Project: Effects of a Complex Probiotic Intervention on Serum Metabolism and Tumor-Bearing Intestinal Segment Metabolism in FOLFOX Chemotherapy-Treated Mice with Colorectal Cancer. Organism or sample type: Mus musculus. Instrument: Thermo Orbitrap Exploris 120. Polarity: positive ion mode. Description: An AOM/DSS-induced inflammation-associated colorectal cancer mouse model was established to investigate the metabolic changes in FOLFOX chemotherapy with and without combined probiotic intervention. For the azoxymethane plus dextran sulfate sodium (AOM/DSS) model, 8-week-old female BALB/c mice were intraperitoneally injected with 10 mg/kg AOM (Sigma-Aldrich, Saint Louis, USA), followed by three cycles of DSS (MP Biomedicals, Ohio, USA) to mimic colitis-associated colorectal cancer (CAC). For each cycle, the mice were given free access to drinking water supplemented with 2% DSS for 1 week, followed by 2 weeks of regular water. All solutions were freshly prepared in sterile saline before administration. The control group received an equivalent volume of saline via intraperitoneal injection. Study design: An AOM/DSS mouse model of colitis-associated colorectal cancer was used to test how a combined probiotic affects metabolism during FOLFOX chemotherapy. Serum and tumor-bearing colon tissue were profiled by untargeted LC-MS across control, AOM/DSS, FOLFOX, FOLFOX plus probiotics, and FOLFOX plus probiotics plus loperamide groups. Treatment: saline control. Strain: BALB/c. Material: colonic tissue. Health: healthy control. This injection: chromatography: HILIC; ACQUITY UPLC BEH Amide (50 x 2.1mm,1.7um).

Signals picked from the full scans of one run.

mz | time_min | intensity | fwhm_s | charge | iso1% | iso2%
144.982 | 2.38 | 1.5e5 | 26 | - | - | -
114.066 | 2.40 | 1.7e6 | 36 | - | - | -
130.097 | 2.40 | 1.4e6 | 9 | - | - | -
84.081 | 2.40 | 8.8e5 | 17 | - | - | -
97.076 | 2.40 | 6.1e5 | 33 | - | - | -
170.129 | 2.40 | 3.5e5 | 9 | - | - | -
141.113 | 2.40 | 2.8e5 | 19 | - | - | -
248.103 | 2.40 | 1.9e5 | 10 | - | - | -
187.108 | 2.40 | 1.8e5 | 4 | - | - | -
548.297 | 2.41 | 2.0e6 | 3 | 1 | 29 | -
564.270 | 2.41 | 1.1e6 | 3 | 1 | 28 | -
344.266 | 2.41 | 8.4e5 | 3 | - | - | -
99.055 | 2.41 | 5.8e5 | 29 | - | - | -
586.253 | 2.41 | 4.4e5 | 3 | - | - | -
274.165 | 2.41 | 3.5e5 | 3 | - | - | -
256.140 | 2.41 | 3.2e5 | 11 | - | - | -
316.212 | 2.41 | 2.8e5 | 3 | - | - | -
302.219 | 2.41 | 2.2e5 | 5 | - | - | -
179.118 | 2.41 | 2.0e5 | 35 | - | - | -
156.113 | 2.41 | 1.9e5 | 29 | - | - | -
220.100 | 2.42 | 3.4e5 | 3 | - | - | -
144.138 | 2.42 | 3.2e5 | 34 | - | - | -
224.089 | 2.43 | 5.3e5 | 7 | - | - | -
137.059 | 2.43 | 2.5e5 | 20 | - | - | -
122.071 | 2.43 | 2.4e5 | 11 | - | - | -
583.324 | 2.44 | 2.8e6 | 3 | 1 | 32 | -
601.335 | 2.44 | 2.0e6 | 3 | - | - | -
623.317 | 2.44 | 1.3e6 | 3 | - | - | -
205.104 | 2.44 | 9.7e5 | 3 | - | - | -
498.283 | 2.44 | 7.1e5 | 3 | - | - | -
639.290 | 2.44 | 6.7e5 | 3 | - | - | -
432.395 | 2.44 | 4.7e5 | 3 | 1 | 34 | -
223.094 | 2.44 | 4.2e5 | 8 | - | - | -
130.050 | 2.44 | 4.1e5 | 3 | - | - | -
118.122 | 2.44 | 3.1e5 | 5 | - | - | -
133.072 | 2.44 | 2.5e5 | 3 | - | - | -
74.060 | 2.44 | 2.1e5 | 34 | - | - | -
341.099 | 2.44 | 1.6e5 | 7 | - | - | -
170.081 | 2.45 | 2.3e6 | 3 | 1 | 9 | -
302.196 | 2.45 | 1.7e6 | 3 | 1 | 15 | -
581.308 | 2.45 | 5.4e5 | 3 | 1 | 33 | -
185.128 | 2.45 | 3.2e5 | 11 | - | - | -
111.016 | 2.45 | 3.2e5 | 13 | - | - | -
621.301 | 2.45 | 2.8e5 | 3 | - | - | -
434.411 | 2.45 | 2.5e5 | 3 | - | - | -
244.154 | 2.46 | 2.8e6 | 4 | 1 | 14 | -
72.081 | 2.46 | 1.3e6 | 18 | - | - | -
90.091 | 2.46 | 9.7e5 | 5 | - | - | -
248.077 | 2.46 | 6.4e5 | 4 | - | - | -
210.050 | 2.46 | 5.8e5 | 3 | - | - | -
256.097 | 2.46 | 5.7e5 | 4 | 1 | 23 | -
298.097 | 2.46 | 5.6e5 | 20 | - | - | -
134.032 | 2.46 | 3.9e5 | 13 | - | - | -
649.323 | 2.46 | 3.9e5 | 5 | 1 | 44 | -
270.058 | 2.46 | 3.3e5 | 3 | - | - | -
156.149 | 2.46 | 3.2e5 | 18 | - | - | -
226.024 | 2.46 | 3.2e5 | 3 | - | - | -
146.129 | 2.46 | 3.1e5 | 3 | - | - | -
173.165 | 2.46 | 3.1e5 | 3 | - | - | -
286.036 | 2.46 | 2.4e5 | 6 | - | - | -
314.181 | 2.46 | 2.4e5 | 3 | - | - | -
207.076 | 2.46 | 2.0e5 | 11 | - | - | -
199.108 | 2.46 | 2.0e5 | 11 | - | - | -
289.010 | 2.46 | 1.7e5 | 5 | - | - | -
410.411 | 2.48 | 1.5e6 | 4 | 1 | 27 | -
188.176 | 2.48 | 1.3e6 | 32 | 1 | 11 | -
146.165 | 2.48 | 1.3e6 | 17 | 1 | 9 | -
316.259 | 2.48 | 9.9e5 | 3 | - | - | -
89.107 | 2.48 | 9.2e5 | 16 | - | - | -
103.054 | 2.48 | 6.0e5 | 4 | - | - | -
191.081 | 2.48 | 4.9e5 | 8 | - | - | -
371.124 | 2.48 | 4.5e5 | 4 | - | - | -
149.060 | 2.48 | 4.0e5 | 3 | - | - | -
391.059 | 2.48 | 3.8e5 | 4 | - | - | -
264.054 | 2.48 | 3.4e5 | 3 | - | - | -
114.091 | 2.48 | 3.4e5 | 11 | - | - | -
369.112 | 2.48 | 3.3e5 | 3 | - | - | -
373.281 | 2.48 | 3.3e5 | 3 | - | - | -
206.063 | 2.48 | 3.1e5 | 8 | - | - | -
150.006 | 2.48 | 3.0e5 | 5 | - | - | -
220.108 | 2.48 | 2.8e5 | 21 | - | - | -
159.113 | 2.48 | 2.5e5 | 13 | - | - | -
131.049 | 2.48 | 2.4e5 | 3 | - | - | -
167.083 | 2.48 | 2.3e5 | 4 | - | - | -
289.103 | 2.48 | 1.8e5 | 3 | - | - | -
332.181 | 2.48 | 1.6e5 | 3 | - | - | -
372.199 | 2.48 | 1.6e5 | 4 | - | - | -
555.293 | 2.49 | 1.7e6 | 3 | - | - | -
585.340 | 2.49 | 1.5e6 | 3 | 1 | 30 | -
567.191 | 2.49 | 1.3e6 | 3 | - | - | -
573.303 | 2.49 | 1.2e6 | 3 | - | - | -
589.173 | 2.49 | 1.0e6 | 3 | - | - | -
605.146 | 2.49 | 6.4e5 | 3 | - | - | -
85.076 | 2.49 | 5.7e5 | 11 | - | - | -
192.102 | 2.49 | 5.5e5 | 3 | - | - | -
407.032 | 2.49 | 4.0e5 | 5 | - | - | -
153.054 | 2.49 | 3.4e5 | 3 | - | - | -
328.063 | 2.49 | 3.3e5 | 3 | - | - | -
206.045 | 2.49 | 3.2e5 | 6 | - | - | -
382.067 | 2.49 | 3.1e5 | 5 | - | - | -
274.212 | 2.49 | 3.0e5 | 5 | - | - | -
153.041 | 2.49 | 2.7e5 | 3 | - | - | -
320.175 | 2.49 | 2.5e5 | 3 | - | - | -
225.207 | 2.49 | 2.5e5 | 34 | - | - | -
607.322 | 2.49 | 2.3e5 | 3 | - | - | -
342.152 | 2.49 | 2.1e5 | 3 | - | - | -
395.142 | 2.49 | 2.1e5 | 3 | - | - | -
426.068 | 2.49 | 1.9e5 | 3 | - | - | -
175.054 | 2.49 | 1.7e5 | 12 | - | - | -
410.190 | 2.49 | 1.7e5 | 4 | - | - | -
158.117 | 2.50 | 2.6e6 | 3 | 1 | 8 | -
408.395 | 2.50 | 1.4e6 | 3 | 1 | 22 | -
595.286 | 2.50 | 7.6e5 | 3 | - | - | -
228.027 | 2.50 | 6.1e5 | 7 | - | - | -
314.207 | 2.50 | 6.0e5 | 3 | - | - | -
244.000 | 2.50 | 3.7e5 | 6 | - | - | -
215.139 | 2.50 | 3.5e5 | 6 | - | - | -
358.208 | 2.50 | 3.4e5 | 3 | - | - | -
420.090 | 2.50 | 1.5e5 | 5 | - | - | -
330.250 | 2.51 | 1.9e6 | 3 | 1 | 19 | -
294.145 | 2.51 | 1.4e6 | 3 | - | - | -
254.136 | 2.51 | 1.4e6 | 3 | - | - | -
559.324 | 2.51 | 1.3e6 | 2 | - | - | -
173.081 | 2.51 | 1.3e6 | 3 | - | - | -
175.119 | 2.51 | 1.0e6 | 7 | - | - | -
85.028 | 2.51 | 8.2e5 | 3 | - | - | -
337.139 | 2.51 | 7.8e5 | 3 | - | - | -
85.030 | 2.51 | 7.0e5 | 3 | - | - | -
270.110 | 2.51 | 6.7e5 | 3 | - | - | -
266.088 | 2.51 | 4.7e5 | 7 | - | - | -
286.089 | 2.51 | 4.4e5 | 6 | - | - | -
288.070 | 2.51 | 3.9e5 | 7 | - | - | -
231.091 | 2.51 | 3.7e5 | 6 | - | - | -
71.049 | 2.51 | 3.6e5 | 3 | - | - | -
482.066 | 2.51 | 2.9e5 | 3 | - | - | -
335.128 | 2.51 | 2.7e5 | 3 | - | - | -
340.159 | 2.51 | 2.4e5 | 3 | - | - | -
498.039 | 2.51 | 2.2e5 | 3 | - | - | -
496.340 | 2.51 | 2.2e5 | 3 | - | - | -
272.099 | 2.51 | 2.2e5 | 4 | - | - | -
159.028 | 2.51 | 2.1e5 | 8 | - | - | -
312.005 | 2.51 | 2.1e5 | 5 | - | - | -
782.569 | 2.51 | 2.0e5 | 5 | - | - | -
236.132 | 2.51 | 1.9e5 | 3 | - | - | -
426.029 | 2.51 | 1.7e5 | 3 | - | - | -
205.097 | 2.52 | 2.5e6 | 3 | - | - | -
264.126 | 2.52 | 1.8e6 | 3 | 1 | 14 | -
198.974 | 2.52 | 1.7e6 | 3 | - | - | -
610.371 | 2.52 | 1.3e6 | 3 | - | - | -
304.044 | 2.52 | 1.0e6 | 5 | - | - | -
223.108 | 2.52 | 1.0e6 | 3 | - | - | -
214.948 | 2.52 | 9.4e5 | 4 | - | - | -
384.395 | 2.52 | 7.9e5 | 3 | - | - | -
342.168 | 2.52 | 7.8e5 | 3 | - | - | -
255.119 | 2.52 | 6.5e5 | 5 | - | - | -
256.117 | 2.52 | 6.3e5 | 4 | - | - | -
302.064 | 2.52 | 6.1e5 | 6 | - | - | -
345.188 | 2.52 | 4.8e5 | 3 | - | - | -
133.099 | 2.52 | 4.5e5 | 4 | - | - | -
275.010 | 2.52 | 4.3e5 | 3 | - | - | -
365.079 | 2.52 | 4.1e5 | 3 | - | - | -
214.093 | 2.52 | 3.6e5 | 5 | - | - | -
349.101 | 2.52 | 3.5e5 | 3 | - | - | -
173.128 | 2.52 | 3.5e5 | 4 | - | - | -
230.922 | 2.52 | 3.4e5 | 4 | - | - | -
402.233 | 2.52 | 3.4e5 | 3 | - | - | -
146.060 | 2.52 | 3.3e5 | 5 | - | - | -
734.569 | 2.52 | 3.3e5 | 3 | - | - | -
176.066 | 2.52 | 3.2e5 | 4 | - | - | -
227.102 | 2.52 | 2.8e5 | 12 | - | - | -
252.102 | 2.52 | 2.7e5 | 3 | - | - | -
258.137 | 2.52 | 2.6e5 | 3 | - | - | -
703.575 | 2.52 | 2.6e5 | 4 | 1 | 49 | -
271.097 | 2.52 | 2.5e5 | 4 | - | - | -
225.123 | 2.52 | 2.4e5 | 8 | - | - | -
174.055 | 2.52 | 2.3e5 | 3 | - | - | -
760.584 | 2.52 | 2.3e5 | 5 | - | - | -
313.037 | 2.52 | 2.3e5 | 6 | - | - | -
134.114 | 2.52 | 1.9e5 | 3 | - | - | -
299.926 | 2.52 | 1.9e5 | 3 | - | - | -
248.043 | 2.52 | 1.9e5 | 3 | - | - | -
758.570 | 2.52 | 1.8e5 | 3 | - | - | -
236.124 | 2.52 | 1.8e5 | 3 | - | - | -
217.111 | 2.52 | 1.8e5 | 3 | - | - | -
341.193 | 2.52 | 1.5e5 | 5 | - | - | -
209.092 | 2.53 | 1.8e6 | 4 | 1 | 12 | -
160.097 | 2.53 | 1.5e6 | 3 | - | - | -
100.076 | 2.53 | 1.2e6 | 3 | - | - | -
290.196 | 2.53 | 1.0e6 | 3 | - | - | -
74.071 | 2.53 | 9.6e5 | 11 | - | - | -
633.357 | 2.53 | 8.0e5 | 3 | 1 | 33 | -
430.266 | 2.53 | 8.0e5 | 2 | - | - | -
382.379 | 2.53 | 7.7e5 | 3 | - | - | -
192.065 | 2.53 | 7.3e5 | 3 | - | - | -
221.095 | 2.53 | 4.9e5 | 3 | - | - | -
320.128 | 2.53 | 4.8e5 | 4 | - | - | -
258.054 | 2.53 | 4.4e5 | 7 | - | - | -
651.338 | 2.53 | 3.3e5 | 3 | - | - | -
182.081 | 2.53 | 3.2e5 | 3 | - | - | -
446.259 | 2.53 | 2.9e5 | 3 | - | - | -
227.042 | 2.53 | 2.7e5 | 7 | - | - | -
230.070 | 2.53 | 2.6e5 | 4 | - | - | -
162.055 | 2.53 | 2.3e5 | 7 | - | - | -
373.255 | 2.53 | 2.3e5 | 3 | - | - | -
142.086 | 2.53 | 2.0e5 | 4 | - | - | -
293.079 | 2.53 | 2.0e5 | 7 | - | - | -
297.062 | 2.53 | 1.8e5 | 5 | - | - | -
198.160 | 2.53 | 1.8e5 | 7 | - | - | -
179.085 | 2.53 | 1.6e5 | 3 | - | - | -
283.951 | 2.53 | 1.6e5 | 3 | - | - | -
295.097 | 2.53 | 1.5e5 | 13 | - | - | -
242.100 | 2.54 | 1.9e6 | 3 | - | - | -
142.134 | 2.54 | 1.4e6 | 3 | - | - | -
229.155 | 2.54 | 1.1e6 | 5 | - | - | -
202.107 | 2.54 | 7.6e5 | 3 | - | - | -
127.123 | 2.54 | 5.6e5 | 7 | - | - | -
125.107 | 2.54 | 5.2e5 | 5 | - | - | -
230.139 | 2.54 | 3.3e5 | 9 | - | - | -
175.001 | 2.54 | 3.2e5 | 7 | - | - | -
403.144 | 2.54 | 2.7e5 | 3 | - | - | -
203.150 | 2.54 | 2.3e5 | 3 | - | - | -
117.048 | 2.55 | 4.0e5 | 3 | - | - | -
490.285 | 2.55 | 2.4e5 | 3 | - | - | -
255.996 | 2.55 | 1.5e5 | 16 | - | - | -
144.102 | 2.56 | 2.2e6 | 3 | - | - | -
119.084 | 2.56 | 1.4e6 | 3 | - | - | -
280.129 | 2.56 | 9.7e5 | 4 | 1 | 15 | -
302.111 | 2.56 | 2.9e5 | 3 | - | - | -
170.059 | 2.56 | 2.4e5 | 4 | - | - | -
126.022 | 2.56 | 1.8e5 | 19 | - | - | -
318.086 | 2.56 | 1.7e5 | 3 | - | - | -
266.203 | 2.58 | 1.6e6 | 3 | - | - | -
216.054 | 2.58 | 1.4e6 | 3 | - | - | -
200.077 | 2.58 | 1.2e6 | 3 | - | - | -
149.125 | 2.58 | 4.4e5 | 3 | - | - | -
130.086 | 2.58 | 4.2e5 | 3 | - | - | -
241.103 | 2.58 | 2.0e5 | 3 | - | - | -
247.202 | 2.59 | 5.6e5 | 3 | - | - | -
222.183 | 2.59 | 5.3e5 | 3 | - | - | -
299.118 | 2.59 | 1.6e5 | 3 | - | - | -
365.207 | 2.60 | 7.4e5 | 3 | - | - | -
423.287 | 2.61 | 4.4e5 | 6 | - | - | -
104.598 | 2.61 | 1.8e5 | 6 | - | - | -
103.618 | 2.61 | 1.7e5 | 5 | - | - | -
325.031 | 2.62 | 2.1e5 | 3 | - | - | -
205.044 | 2.63 | 9.4e5 | 3 | - | - | -
221.018 | 2.63 | 6.4e5 | 4 | - | - | -
394.114 | 2.63 | 5.8e5 | 4 | - | - | -
236.074 | 2.63 | 4.7e5 | 5 | - | - | -
307.122 | 2.63 | 3.3e5 | 5 | - | - | -
411.050 | 2.63 | 3.1e5 | 3 | - | - | -
427.023 | 2.63 | 2.5e5 | 3 | - | - | -
184.060 | 2.63 | 2.0e5 | 3 | - | - | -
570.457 | 2.63 | 1.9e5 | 18 | - | - | -
243.000 | 2.63 | 1.8e5 | 3 | - | - | -
296.052 | 2.63 | 1.8e5 | 5 | - | - | -
258.093 | 2.63 | 1.7e5 | 6 | - | - | -
277.101 | 2.63 | 1.7e5 | 7 | - | - | -
280.075 | 2.63 | 1.6e5 | 3 | - | - | -
88.076 | 2.63 | 1.4e5 | 8 | - | - | -
243.183 | 2.64 | 1.4e6 | 5 | 1 | 11 | -
223.084 | 2.64 | 4.7e5 | 7 | - | - | -
176.066 | 2.64 | 1.9e5 | 3 | - | - | -
252.048 | 2.64 | 1.9e5 | 3 | - | - | -
347.997 | 2.64 | 1.8e5 | 3 | - | - | -
584.473 | 2.64 | 1.5e5 | 4 | - | - | -
227.026 | 2.64 | 1.5e5 | 3 | - | - | -
328.152 | 2.65 | 1.4e6 | 3 | 1 | 17 | -
665.306 | 2.65 | 5.3e5 | 3 | 1 | 48 | -
397.271 | 2.65 | 3.0e5 | 6 | - | - | -
148.114 | 2.67 | 1.1e6 | 14 | - | - | -
147.117 | 2.67 | 3.0e5 | 10 | - | - | -
294.145 | 2.67 | 2.3e5 | 3 | - | - | -
104.129 | 2.67 | 2.1e5 | 5 | - | - | -
237.090 | 2.67 | 2.0e5 | 3 | - | - | -
139.018 | 2.67 | 1.9e5 | 10 | - | - | -
86.096 | 2.68 | 2.9e6 | 2 | - | - | -
179.005 | 2.68 | 8.3e5 | 3 | - | - | -
72.081 | 2.68 | 7.3e5 | 2 | - | - | -
189.123 | 2.68 | 7.2e5 | 3 | - | - | -
158.067 | 2.68 | 2.5e5 | 5 | - | - | -
260.197 | 2.68 | 2.1e5 | 5 | - | - | -
222.005 | 2.68 | 2.0e5 | 8 | - | - | -
399.271 | 2.68 | 1.9e5 | 5 | - | - | -
323.040 | 2.68 | 1.5e5 | 11 | - | - | -
506.278 | 2.69 | 6.5e5 | 3 | - | - | -
247.111 | 2.69 | 4.5e5 | 3 | - | - | -
408.311 | 2.69 | 3.3e5 | 3 | - | - | -
262.981 | 2.69 | 2.6e5 | 7 | - | - | -
373.274 | 2.69 | 1.9e5 | 3 | - | - | -
239.103 | 2.70 | 7.4e5 | 3 | - | - | -
663.290 | 2.70 | 5.8e5 | 3 | 1 | 29 | -
199.101 | 2.70 | 2.6e5 | 8 | - | - | -
76.076 | 2.70 | 1.9e5 | 5 | - | - | -
281.054 | 2.70 | 1.5e5 | 5 | - | - | -
133.032 | 2.71 | 2.1e6 | 7 | - | - | -
86.096 | 2.71 | 1.6e6 | 8 | - | - | -
142.035 | 2.71 | 1.5e6 | 7 | 1 | 13 | -
230.139 | 2.71 | 1.4e6 | 3 | - | - | -
184.003 | 2.71 | 9.6e5 | 32 | - | - | -
98.975 | 2.71 | 5.2e5 | 8 | - | - | -
176.139 | 2.71 | 3.8e5 | 5 | - | - | -
307.044 | 2.71 | 3.4e5 | 4 | - | - | -
314.009 | 2.71 | 3.1e5 | 3 | - | - | -
268.114 | 2.71 | 2.6e5 | 3 | - | - | -
343.060 | 2.71 | 2.3e5 | 3 | - | - | -
175.002 | 2.71 | 1.9e5 | 6 | - | - | -
141.113 | 2.71 | 1.8e5 | 10 | - | - | -
209.052 | 2.71 | 1.8e5 | 12 | - | - | -
185.021 | 2.71 | 1.8e5 | 18 | - | - | -
111.016 | 2.71 | 1.6e5 | 4 | - | - | -
172.108 | 2.71 | 1.6e5 | 4 | - | - | -
162.055 | 2.71 | 1.5e5 | 8 | - | - | -
278.955 | 2.71 | 1.4e5 | 8 | - | - | -
159.065 | 2.72 | 1.9e6 | 3 | - | - | -
232.049 | 2.72 | 1.2e6 | 3 | - | - | -
254.031 | 2.72 | 9.3e5 | 3 | - | - | -
104.053 | 2.72 | 8.6e5 | 4 | - | - | -
300.129 | 2.72 | 6.1e5 | 3 | - | - | -
248.027 | 2.72 | 5.4e5 | 3 | - | - | -
337.056 | 2.72 | 4.8e5 | 3 | - | - | -
194.022 | 2.72 | 4.3e5 | 3 | - | - | -
321.079 | 2.72 | 3.9e5 | 3 | - | - | -
100.113 | 2.72 | 3.4e5 | 2 | - | - | -
1089.179 | 2.72 | 3.2e5 | 3 | - | - | -
235.023 | 2.72 | 3.1e5 | 3 | - | - | -
359.037 | 2.72 | 3.0e5 | 3 | - | - | -
229.032 | 2.72 | 3.0e5 | 3 | - | - | -
257.006 | 2.72 | 2.9e5 | 4 | - | - | -
285.982 | 2.72 | 2.6e5 | 3 | - | - | -
182.075 | 2.72 | 2.5e5 | 6 | - | - | -
354.985 | 2.72 | 2.5e5 | 3 | - | - | -
270.059 | 2.72 | 2.4e5 | 4 | - | - | -
272.982 | 2.72 | 2.4e5 | 4 | - | - | -
362.086 | 2.72 | 2.3e5 | 3 | - | - | -
540.446 | 2.72 | 2.0e5 | 17 | - | - | -
144.102 | 2.72 | 1.9e5 | 3 | - | - | -
311.035 | 2.72 | 1.7e5 | 3 | - | - | -
614.483 | 2.72 | 1.7e5 | 8 | - | - | -
336.034 | 2.72 | 1.7e5 | 3 | - | - | -
151.058 | 2.72 | 1.5e5 | 3 | - | - | -
256.094 | 2.73 | 1.7e6 | 6 | 1 | 11 | -
85.028 | 2.73 | 1.3e6 | 3 | - | - | -
166.051 | 2.73 | 9.9e5 | 10 | 1 | 16 | -
282.142 | 2.73 | 7.6e5 | 3 | - | - | -
168.025 | 2.73 | 6.0e5 | 10 | - | - | -
298.116 | 2.73 | 3.6e5 | 2 | - | - | -
436.272 | 2.73 | 3.2e5 | 3 | - | - | -
222.055 | 2.73 | 2.9e5 | 7 | - | - | -
286.107 | 2.73 | 2.9e5 | 3 | - | - | -
206.078 | 2.73 | 2.8e5 | 8 | - | - | -
142.976 | 2.73 | 2.6e5 | 10 | - | - | -
352.010 | 2.73 | 2.3e5 | 3 | - | - | -
225.072 | 2.73 | 1.9e5 | 5 | - | - | -
97.991 | 2.73 | 1.7e5 | 8 | - | - | -
239.019 | 2.73 | 1.7e5 | 7 | - | - | -
330.202 | 2.73 | 1.7e5 | 5 | - | - | -
102.055 | 2.73 | 1.7e5 | 6 | - | - | -
225.029 | 2.73 | 1.6e5 | 8 | - | - | -
182.066 | 2.73 | 1.5e5 | 8 | - | - | -
338.967 | 2.73 | 1.5e5 | 6 | - | - | -
332.053 | 2.73 | 1.5e5 | 5 | - | - | -
173.071 | 2.75 | 1.8e6 | 7 | 1 | 11 | -
158.012 | 2.75 | 1.3e6 | 8 | - | - | -
175.108 | 2.75 | 9.8e5 | 3 | - | - | -
161.071 | 2.75 | 9.1e5 | 7 | - | - | -
290.196 | 2.75 | 2.2e5 | 3 | - | - | -
199.039 | 2.75 | 2.2e5 | 4 | - | - | -
263.061 | 2.75 | 1.9e5 | 8 | - | - | -
279.038 | 2.75 | 1.8e5 | 4 | - | - | -
281.030 | 2.75 | 1.8e5 | 8 | - | - | -
171.113 | 2.75 | 1.7e5 | 9 | - | - | -
189.123 | 2.76 | 7.4e5 | 4 | - | - | -
199.999 | 2.76 | 5.7e5 | 11 | - | - | -
210.089 | 2.76 | 3.7e5 | 6 | - | - | -
247.004 | 2.76 | 3.0e5 | 7 | - | - | -
104.992 | 2.76 | 3.0e5 | 8 | - | - | -
297.991 | 2.76 | 2.7e5 | 10 | - | - | -
144.032 | 2.76 | 2.2e5 | 13 | - | - | -
330.059 | 2.76 | 1.5e5 | 3 | - | - | -
322.990 | 2.76 | 1.5e5 | 6 | - | - | -
127.098 | 2.77 | 2.5e6 | 9 | 1 | 5 | -
124.024 | 2.77 | 1.6e6 | 10 | 1 | 12 | -
89.034 | 2.77 | 1.5e6 | 7 | - | - | -
199.001 | 2.77 | 1.1e6 | 20 | - | - | -
169.986 | 2.77 | 1.0e6 | 2 | - | - | -
190.097 | 2.77 | 9.8e5 | 7 | - | - | -
200.023 | 2.77 | 9.4e5 | 9 | - | - | -
104.102 | 2.77 | 8.3e5 | 5 | - | - | -
184.046 | 2.77 | 5.2e5 | 10 | - | - | -
200.997 | 2.77 | 4.0e5 | 22 | - | - | -
117.048 | 2.77 | 3.5e5 | 11 | - | - | -
204.123 | 2.77 | 3.3e5 | 3 | - | - | -
157.083 | 2.77 | 2.8e5 | 7 | - | - | -
143.995 | 2.77 | 1.8e5 | 18 | - | - | -
88.087 | 2.77 | 1.7e5 | 14 | - | - | -
155.068 | 2.77 | 1.4e5 | 10 | - | - | -
215.139 | 2.78 | 2.7e6 | 3 | 1 | 11 | -
139.050 | 2.78 | 2.4e6 | 3 | - | - | -
162.076 | 2.78 | 2.2e6 | 3 | 1 | 6 | -
